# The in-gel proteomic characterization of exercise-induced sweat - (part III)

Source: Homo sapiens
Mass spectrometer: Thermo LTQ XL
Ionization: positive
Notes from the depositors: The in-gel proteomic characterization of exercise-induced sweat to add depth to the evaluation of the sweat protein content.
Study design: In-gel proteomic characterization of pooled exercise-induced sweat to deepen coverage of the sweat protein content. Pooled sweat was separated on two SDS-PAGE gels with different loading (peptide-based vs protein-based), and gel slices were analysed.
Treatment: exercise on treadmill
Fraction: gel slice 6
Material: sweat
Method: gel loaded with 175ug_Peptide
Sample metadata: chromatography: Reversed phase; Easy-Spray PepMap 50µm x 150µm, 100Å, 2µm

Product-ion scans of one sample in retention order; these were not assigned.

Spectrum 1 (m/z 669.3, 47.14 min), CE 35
597.4,999 652.4,381 343.2,357 651.4,264 466.2,254 554.4,162 571.3,161 641.5,161 327.2,157 624.4,112 650.4,104 639.4,101 553.5,75 607.4,74

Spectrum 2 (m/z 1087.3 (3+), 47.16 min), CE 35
741.5,999 1678.0,688 1679.1,355 792.3,347 1069.4,342 1507.8,339 1422.8,316 1182.5,303 854.6,295 1410.0,281 1289.3,266 742.5,257 1240.0,250 953.7,219

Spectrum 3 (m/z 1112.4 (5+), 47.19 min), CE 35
1225.2,999 1202.2,547 1053.4,500 1282.1,419 1171.6,366 959.5,362 1437.6,361 1344.0,311 1253.7,300 1196.2,295 1220.9,290 1438.5,290 1197.0,269 951.5,260

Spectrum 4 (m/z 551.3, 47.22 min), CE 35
534.3,999 533.2,516 523.3,261 252.2,216 516.3,154 506.2,116 437.2,115 438.2,102 347.4,74 363.1,71 249.1,46 324.1,42 515.2,38 466.2,37

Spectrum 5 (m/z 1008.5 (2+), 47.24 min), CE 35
836.7,999 951.2,792 932.6,654 1045.6,598 1201.7,591 971.5,501 951.8,330 1084.6,327 758.5,298 845.5,275 991.4,260 1314.8,229 780.2,198 1202.8,183

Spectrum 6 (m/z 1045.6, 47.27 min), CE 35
1027.7,999 1028.6,372 1015.7,270 1001.7,256 1027.0,163 758.6,132 997.6,97 845.5,80 1015.0,79 741.6,79 1010.6,73 740.9,67 1009.6,64 521.4,54

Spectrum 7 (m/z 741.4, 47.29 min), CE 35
724.5,999 723.5,483 722.5,334 707.4,187 681.3,181 627.4,157 696.4,98 567.3,90 706.4,75 664.6,74 471.2,67 514.3,62 712.5,57 386.4,51

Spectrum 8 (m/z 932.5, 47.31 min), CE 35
914.6,999 902.5,534 915.5,481 913.9,474 888.7,331 758.5,211 884.5,193 896.4,158 897.5,156 741.6,134 740.8,91 521.2,89 870.4,89 845.5,84

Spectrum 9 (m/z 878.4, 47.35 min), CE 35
860.6,999 861.5,925 850.6,622 765.4,594 859.8,259 843.4,185 833.5,181 779.4,167 761.4,157 664.4,127 551.3,121 849.9,113 692.4,99 764.6,98

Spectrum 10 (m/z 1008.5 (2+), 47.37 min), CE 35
951.3,999 836.5,640 932.5,564 1201.8,549 1045.6,544 971.6,392 837.3,324 845.5,273 1084.7,260 991.4,252 758.5,231 1202.8,205 933.6,193 1314.7,189

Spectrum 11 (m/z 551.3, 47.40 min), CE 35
534.3,999 533.5,645 523.4,297 252.2,247 516.3,175 532.7,162 506.3,138 438.3,127 347.2,100 437.2,100 363.2,80 522.8,63 515.2,60 324.2,57

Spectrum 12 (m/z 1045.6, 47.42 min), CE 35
1027.6,999 1015.5,401 1028.6,389 1001.6,346 758.5,234 1026.9,162 741.5,124 1009.7,112 983.7,99 1010.8,83 997.6,81 845.4,77 828.5,59 652.2,51

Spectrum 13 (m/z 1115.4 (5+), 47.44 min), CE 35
1099.0,999 1103.3,778 1224.8,585 1100.0,475 932.5,304 1045.7,288 1175.1,279 1201.6,267 1228.9,261 1225.6,254 1171.4,232 964.2,207 836.8,203 959.3,202

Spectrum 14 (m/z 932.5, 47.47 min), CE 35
914.4,999 902.5,389 915.5,379 888.6,242 758.6,160 741.5,135 896.4,129 897.4,107 884.4,98 903.7,78 900.1,78 867.6,72 885.5,67 521.3,66

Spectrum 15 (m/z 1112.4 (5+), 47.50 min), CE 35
1225.2,999 1053.5,558 1201.6,535 1171.4,485 1437.6,441 1253.4,386 1196.8,360 1343.5,358 1221.0,355 953.6,343 1438.6,340 959.3,338 951.3,336 932.5,288

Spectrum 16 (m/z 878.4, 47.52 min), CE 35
860.7,999 861.6,903 850.5,626 765.4,571 859.9,291 833.5,194 761.3,169 843.4,167 779.4,153 551.2,126 664.4,117 764.7,117 692.4,102 849.8,99

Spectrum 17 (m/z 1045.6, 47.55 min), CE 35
1027.7,999 1028.6,408 1001.7,407 1015.7,295 758.4,188 1027.0,165 1009.6,144 1010.7,122 521.3,111 1014.8,105 983.4,104 997.7,95 741.6,95 845.5,78

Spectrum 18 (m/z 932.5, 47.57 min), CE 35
914.6,999 915.5,492 902.5,455 913.9,380 888.5,378 758.5,201 741.4,171 884.5,156 896.7,141 897.6,111 909.8,91 885.6,89 895.8,74 698.6,73

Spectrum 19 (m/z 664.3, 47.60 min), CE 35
647.4,999 646.6,919 636.3,526 551.2,229 629.5,227 619.5,161 645.8,149 347.3,109 478.3,97 252.1,82 365.2,82 618.4,70 628.4,59 535.4,58

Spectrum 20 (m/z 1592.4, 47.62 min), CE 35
1574.9,999 1564.3,687 1334.8,520 1519.6,450 1576.0,394 1562.5,343 857.9,225 1549.1,210 1299.4,204 1479.6,202 1210.6,194 1557.0,181 1510.8,172 1060.6,155

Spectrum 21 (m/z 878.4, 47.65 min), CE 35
861.5,999 860.6,831 850.4,685 765.5,482 859.8,182 833.5,173 761.4,162 764.9,161 843.5,157 779.4,153 664.3,125 551.3,114 763.5,96 832.7,85

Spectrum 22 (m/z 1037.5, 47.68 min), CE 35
1020.6,999 1019.6,678 891.4,558 699.4,431 810.5,394 711.3,336 664.3,280 728.4,251 909.5,247 874.6,235 571.3,230 809.6,195 1018.8,184 716.2,156

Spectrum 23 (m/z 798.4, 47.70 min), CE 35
669.4,999 770.4,251 780.3,153 781.4,118 343.3,31 651.3,30 753.5,26 571.4,23 779.4,22 738.9,22 597.3,21 684.2,20 726.4,20

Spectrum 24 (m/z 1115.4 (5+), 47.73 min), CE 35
1099.1,999 1103.1,680 951.3,401 932.5,358 1100.0,344 964.3,320 1228.7,311 1045.5,309 1224.9,308 836.8,302 1094.9,276 1201.8,255 1225.6,238 1446.0,225

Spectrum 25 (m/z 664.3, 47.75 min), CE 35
647.4,999 646.4,533 636.3,376 551.3,212 619.4,155 629.4,151 645.7,131 478.4,83 347.2,69 252.2,65 618.2,64 365.1,58 438.3,50 550.2,46

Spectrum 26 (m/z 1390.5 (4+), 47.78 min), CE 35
1594.8,999 1201.7,789 1316.1,781 1633.2,708 1438.2,705 1480.6,704 1561.8,541 1343.5,535 951.2,488 1437.4,485 1429.0,471 1561.0,436 1518.2,431 1557.0,430

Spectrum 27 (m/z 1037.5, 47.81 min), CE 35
1020.6,999 1019.7,582 891.4,560 699.4,493 810.4,395 711.4,293 571.3,280 874.5,270 1019.0,245 728.5,236 614.3,201 909.6,197 873.5,187 960.0,179

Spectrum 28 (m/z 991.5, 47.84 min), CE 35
973.6,999 974.6,910 878.6,785 963.6,514 972.6,388 946.6,223 877.7,204 962.9,193 892.5,180 956.4,171 860.7,115 551.4,108 876.6,108 860.0,102

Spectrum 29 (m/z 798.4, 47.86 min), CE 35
669.4,999 770.5,244 781.4,131 780.4,109 779.6,65 753.3,53 769.9,32 651.5,32 726.5,28 343.4,27 683.6,26 597.6,26 571.5,21 456.1,21

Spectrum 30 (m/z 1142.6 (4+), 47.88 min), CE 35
1437.5,999 1201.8,603 959.0,554 1438.3,543 932.6,438 1045.7,426 951.3,354 1213.3,349 1126.8,326 836.7,282 758.5,280 1259.5,254 1337.7,249 1251.1,247

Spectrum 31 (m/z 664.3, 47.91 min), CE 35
647.4,999 646.3,749 636.4,401 551.2,222 619.4,184 629.5,175 628.8,96 478.1,92 645.4,90 618.1,62 347.3,60 252.1,60 620.4,49 365.3,49

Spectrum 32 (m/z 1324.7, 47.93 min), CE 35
1037.5,999 1306.7,417 1307.7,220 1305.5,217 1020.6,162 699.5,153 1294.8,153 1281.7,138 891.5,114 810.5,83 571.2,81 1296.7,79 1300.7,78 1019.6,76

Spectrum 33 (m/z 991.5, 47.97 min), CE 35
973.6,999 974.5,859 878.5,789 963.5,678 972.7,426 946.5,265 877.6,246 892.5,240 956.6,162 860.6,153 551.2,143 761.4,138 876.6,128 962.7,124

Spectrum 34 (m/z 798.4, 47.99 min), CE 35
669.4,999 770.5,250 780.4,129 781.4,107 753.4,36 343.3,35 779.5,33 651.4,33 597.4,28 769.8,27 726.3,27 738.8,23 763.4,22 554.4,22

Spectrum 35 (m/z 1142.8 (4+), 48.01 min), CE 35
1437.9,999 1437.2,408 1201.9,407 932.6,394 1045.6,383 951.3,368 959.0,341 1212.8,310 1337.8,297 1251.4,295 1201.2,285 953.2,270 758.4,260 1259.3,253

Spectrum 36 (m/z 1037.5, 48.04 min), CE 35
1020.6,999 1019.5,828 891.4,511 810.5,367 699.5,346 571.3,306 959.5,293 728.5,246 711.4,239 874.4,237 614.4,212 909.5,184 809.5,181 664.3,159

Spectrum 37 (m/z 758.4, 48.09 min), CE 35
741.4,999 740.4,935 714.6,358 698.5,241 739.8,186 722.3,163 723.3,136 713.8,132 480.3,121 567.2,109 680.4,105 497.4,104 566.2,100 601.5,95

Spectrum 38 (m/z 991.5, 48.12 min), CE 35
974.5,999 973.5,904 878.6,891 963.6,597 972.6,372 946.6,263 877.7,226 892.4,208 860.5,177 956.6,163 962.7,147 861.4,133 664.4,116 777.5,112

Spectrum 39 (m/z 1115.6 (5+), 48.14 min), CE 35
1103.3,999 1099.5,658 1224.7,539 1225.4,447 1171.8,424 1228.7,413 1098.8,388 1100.3,373 1045.6,348 951.3,319 1201.9,317 836.8,310 1212.9,283 932.5,279

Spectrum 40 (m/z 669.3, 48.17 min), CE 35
597.4,999 652.4,305 651.3,299 343.3,268 466.2,178 554.5,165 571.4,161 624.4,115 639.4,96 327.2,91 641.5,89 627.4,73 640.8,57 659.7,54

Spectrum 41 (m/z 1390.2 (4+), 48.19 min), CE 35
1437.5,999 1594.3,988 1561.2,914 1632.6,898 1480.9,802 1201.7,629 1523.5,520 1670.2,510 1343.4,495 932.4,431 1045.6,395 1555.6,391 1372.5,379 1505.6,371

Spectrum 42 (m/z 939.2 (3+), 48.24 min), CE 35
1236.4,999 1168.7,820 1091.0,732 1451.8,727 669.3,695 1074.4,619 765.3,618 1452.8,611 1352.7,573 1069.4,538 1237.2,523 1281.7,511 893.7,505 921.5,458

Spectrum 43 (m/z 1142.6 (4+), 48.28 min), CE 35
1438.0,999 1437.2,573 1201.9,363 958.8,331 932.5,322 1045.6,306 1251.0,301 1332.1,252 1110.7,245 1428.9,237 951.1,233 758.5,218 1429.6,215 1201.2,214

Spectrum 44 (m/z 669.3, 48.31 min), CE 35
597.4,999 343.3,337 651.3,320 652.4,308 466.3,220 571.4,168 554.4,143 641.4,141 327.2,132 639.4,94 634.2,86 624.3,84 326.3,66 627.5,63

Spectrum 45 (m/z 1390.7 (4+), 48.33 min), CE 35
1437.5,999 1594.3,922 1633.0,815 1201.7,791 1561.4,772 1343.5,657 1481.0,609 1670.4,548 932.5,507 951.3,507 1315.8,504 1438.4,478 1480.3,476 1045.6,453

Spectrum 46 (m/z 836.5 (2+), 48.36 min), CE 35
932.5,999 1045.6,792 627.5,525 740.6,501 758.4,442 818.6,441 819.4,429 1046.6,409 1201.9,388 714.7,388 933.6,338 827.5,325 741.6,227 601.5,226

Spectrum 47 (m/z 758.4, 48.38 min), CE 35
740.5,999 741.5,844 714.5,359 739.6,211 698.6,164 723.4,157 722.6,124 566.3,111 480.2,104 497.5,100 567.3,95 434.3,91 696.5,80 359.3,76

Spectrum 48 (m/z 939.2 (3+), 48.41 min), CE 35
1236.6,999 1168.7,735 1451.8,608 669.3,588 1237.5,579 1352.7,547 1074.2,519 765.3,498 1069.6,498 1170.9,489 893.5,470 1281.8,464 1169.8,437 1090.8,433

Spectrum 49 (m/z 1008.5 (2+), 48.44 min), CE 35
951.2,999 836.6,760 1045.6,735 932.5,726 1201.7,687 971.5,595 990.7,418 991.7,347 845.5,326 1084.6,288 942.4,288 758.5,267 780.2,255 1314.8,238

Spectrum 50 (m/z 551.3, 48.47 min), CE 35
534.3,999 533.4,599 523.3,291 252.0,242 516.3,173 506.3,154 532.7,146 438.2,122 347.2,97 437.4,85 522.7,74 515.3,61 363.2,57 249.2,53

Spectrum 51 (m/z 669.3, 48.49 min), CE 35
597.4,999 652.3,374 343.2,318 651.3,266 466.3,210 554.5,171 571.4,156 641.4,136 327.3,125 624.5,84 634.4,77 639.5,69 635.5,69 650.3,65

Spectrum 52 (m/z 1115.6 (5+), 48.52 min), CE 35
1099.2,999 1103.1,738 1225.3,522 1224.6,427 1201.6,422 1171.5,403 836.8,390 932.5,344 1045.7,317 1100.2,305 951.0,297 1446.0,290 1228.8,281 1196.4,280

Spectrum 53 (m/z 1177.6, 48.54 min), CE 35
1159.6,999 1160.6,691 1149.5,601 1064.5,521 878.4,464 1158.7,252 1142.6,235 860.4,226 779.4,192 1102.8,181 1132.7,181 1078.6,180 1102.2,171 991.5,169

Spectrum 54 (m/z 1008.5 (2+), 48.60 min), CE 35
951.4,999 836.8,891 1045.6,555 1201.8,535 932.5,502 971.5,450 1084.6,287 758.5,250 845.5,235 1314.8,216 1202.8,198 1046.6,191 933.6,179 991.9,174

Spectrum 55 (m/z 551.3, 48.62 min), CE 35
534.3,999 533.3,440 523.3,294 252.2,215 506.2,123 516.3,120 532.5,113 438.2,107 347.3,96 437.3,90 363.1,65 515.3,62 507.3,53 381.1,51

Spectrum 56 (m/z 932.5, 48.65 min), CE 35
914.5,999 902.5,420 915.5,402 888.5,311 758.5,160 741.6,151 884.5,129 918.3,114 913.5,107 897.6,100 521.4,92 896.5,91 867.4,81 845.3,75

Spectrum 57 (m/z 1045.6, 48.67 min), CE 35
1027.6,999 1028.7,309 1015.6,256 1001.6,248 758.5,133 1009.5,123 1010.5,93 997.5,84 741.4,77 1026.4,70 521.2,68 845.4,68 1016.6,46 983.7,44

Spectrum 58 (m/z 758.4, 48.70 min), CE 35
740.7,999 741.5,891 714.4,357 739.9,326 698.5,210 480.2,152 723.4,141 722.3,136 680.4,116 567.3,114 365.2,102 724.5,98 696.5,96 359.1,91

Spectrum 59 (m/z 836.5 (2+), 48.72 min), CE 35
932.5,999 1045.6,943 740.5,541 627.6,532 818.7,471 758.5,447 1201.7,411 817.7,373 1046.6,291 827.8,279 658.2,260 933.5,259 601.4,245 741.5,215

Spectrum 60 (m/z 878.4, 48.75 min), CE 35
861.5,999 860.5,809 850.4,687 765.4,573 859.9,214 833.5,164 761.4,157 843.4,150 779.4,127 551.3,120 664.4,95 763.5,89 692.5,85 832.6,75
